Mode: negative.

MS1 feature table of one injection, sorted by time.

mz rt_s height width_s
916.660 966 2.7e1 4
713.184 966 2.5e1 5
847.610 966 1.9e1 4
494.108 967 3.6e1 4
125.872 967 1.8e1 3
781.369 967 1.8e1 4
439.322 967 1.8e1 3
410.271 967 1.4e1 4
465.333 967 5.9e1 32
219.842 968 4.7e1 8
711.515 968 2.5e1 6
1135.832 968 1.4e1 4
669.499 969 4.9e1 5
221.842 969 3.9e1 11
234.820 969 3.7e1 7
494.093 969 2.7e1 5
125.926 969 2.7e1 6
264.167 969 1.8e1 3
741.504 969 1.4e1 3
143.862 969 1.0e1 4
925.229 970 3.2e1 4
698.492 970 3.0e1 9
883.661 970 2.4e1 7
483.339 970 2.3e1 7
293.177 970 2.1e1 6
606.199 970 1.8e1 5
1133.837 970 1.6e1 10
493.114 970 1.2e1 5
1049.795 971 2.2e1 2
848.334 971 1.6e1 5
453.331 971 3.3e1 6
1028.527 971 3.1e1 9
899.670 971 2.2e1 3
1139.795 971 1.5e1 5
845.603 972 5.9e1 14
805.598 972 2.5e1 3
715.513 972 1.7e1 5
713.180 972 2.5e1 6
135.892 972 2.1e1 9
136.891 973 5.2e1 21
125.875 973 2.9e1 10
1140.819 973 1.4e1 5
127.870 973 1.3e1 7
221.843 973 3.7e1 8
773.395 973 3.4e1 6
523.354 973 2.4e1 4
223.834 973 1.2e1 3
1064.821 974 3.1e1 6
132.867 974 2.5e1 13
847.365 974 1.9e1 6
155.862 974 1.5e1 7
499.368 974 1.5e1 5
513.364 974 1.1e1 4
714.168 974 9.2e0 5
485.278 974 5.2e1 3
1063.801 974 3.6e1 13
812.359 974 3.3e1 5
918.646 974 2.1e1 3
1014.510 974 1.2e1 4
509.325 975 4.9e1 4
468.314 975 4.2e1 4
1026.537 975 2.6e1 5
846.341 975 4.2e1 9
101.930 975 3.9e1 20
125.929 975 2.9e1 5
774.378 975 2.5e1 5
102.937 975 1.2e1 6
772.379 976 3.8e1 7
916.671 976 3.5e1 6
752.311 976 1.5e1 5
778.400 976 1.4e1 2
199.848 976 4.5e1 10
628.448 976 4.2e1 5
509.332 976 3.3e1 3
113.924 976 2.8e1 6
203.833 976 1.4e1 10
1079.752 976 1.2e1 5
811.372 977 5.5e1 8
699.497 977 4.0e1 5
681.516 977 2.0e1 7
715.484 977 2.0e1 5
737.432 977 2.0e1 3
1135.838 977 1.7e1 5
118.900 977 1.2e1 3
669.495 977 5.4e1 5
144.920 977 3.3e1 17
141.868 977 2.3e1 7
125.898 977 2.2e1 4
114.935 977 1.4e1 3
155.868 978 1.7e1 4
234.814 978 2.4e1 6
727.528 978 2.1e1 3
713.185 979 2.8e1 3
885.669 979 2.7e1 4
113.927 979 2.7e1 3
889.690 979 2.6e1 4
803.563 979 2.0e1 4
848.339 979 2.0e1 6
717.519 979 1.7e1 4
930.651 979 1.6e1 4
